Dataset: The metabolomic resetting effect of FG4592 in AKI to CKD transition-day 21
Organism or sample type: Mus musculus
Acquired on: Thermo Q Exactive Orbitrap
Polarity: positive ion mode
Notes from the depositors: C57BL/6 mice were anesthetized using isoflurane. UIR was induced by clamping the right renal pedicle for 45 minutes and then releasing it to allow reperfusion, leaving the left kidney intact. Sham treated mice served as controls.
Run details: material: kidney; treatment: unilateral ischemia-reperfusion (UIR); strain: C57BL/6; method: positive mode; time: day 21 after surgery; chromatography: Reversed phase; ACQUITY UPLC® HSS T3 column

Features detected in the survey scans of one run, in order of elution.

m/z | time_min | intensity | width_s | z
152.1 | 10.54 | 2.2e5 | 11 | -
798.9 | 10.54 | 2.0e5 | 9 | -
100.1 | 10.54 | 1.9e5 | 14 | -
144.1 | 10.56 | 1.1e6 | 70 | -
123.1 | 10.56 | 1.0e6 | 9 | 1
111.1 | 10.56 | 6.4e5 | 12 | -
592.4 | 10.56 | 6.1e5 | 6 | -
107.1 | 10.56 | 5.1e5 | 24 | -
141.1 | 10.56 | 3.8e5 | 12 | -
169.1 | 10.56 | 1.9e5 | 12 | -
168.1 | 10.56 | 1.7e5 | 22 | -
194.1 | 10.59 | 5.9e5 | 9 | 1
152.0 | 10.59 | 3.9e5 | 6 | -
206.1 | 10.59 | 3.1e5 | 46 | -
153.0 | 10.59 | 2.7e5 | 332 | -
117.1 | 10.59 | 2.6e5 | 34 | -
146.1 | 10.59 | 2.6e5 | 15 | -
99.1 | 10.59 | 2.2e5 | 40 | -
110.1 | 10.59 | 2.1e5 | 93 | -
353.2 | 10.61 | 1.7e6 | 9 | -
136.1 | 10.61 | 1.0e6 | 12 | -
112.0 | 10.61 | 6.9e5 | 18 | -
151.1 | 10.61 | 5.5e5 | 4 | 1
185.1 | 10.61 | 2.2e5 | 12 | -
132.1 | 10.64 | 2.9e6 | 9 | -
176.1 | 10.64 | 1.2e6 | 6 | -
120.1 | 10.64 | 8.9e5 | 43 | -
200.1 | 10.64 | 7.9e5 | 6 | -
636.4 | 10.64 | 5.9e5 | 6 | -
439.3 | 10.64 | 2.5e5 | 15 | -
394.2 | 10.66 | 2.4e6 | 6 | -
317.2 | 10.66 | 2.0e6 | 6 | 1
224.1 | 10.66 | 6.7e5 | 47 | 1
409.2 | 10.66 | 6.2e5 | 6 | -
130.1 | 10.66 | 6.1e5 | 12 | -
416.3 | 10.66 | 5.6e5 | 6 | -
138.1 | 10.66 | 4.1e5 | 6 | -
237.2 | 10.66 | 3.4e5 | 28 | -
285.1 | 10.66 | 3.2e5 | 5 | -
121.0 | 10.69 | 3.4e5 | 18 | -
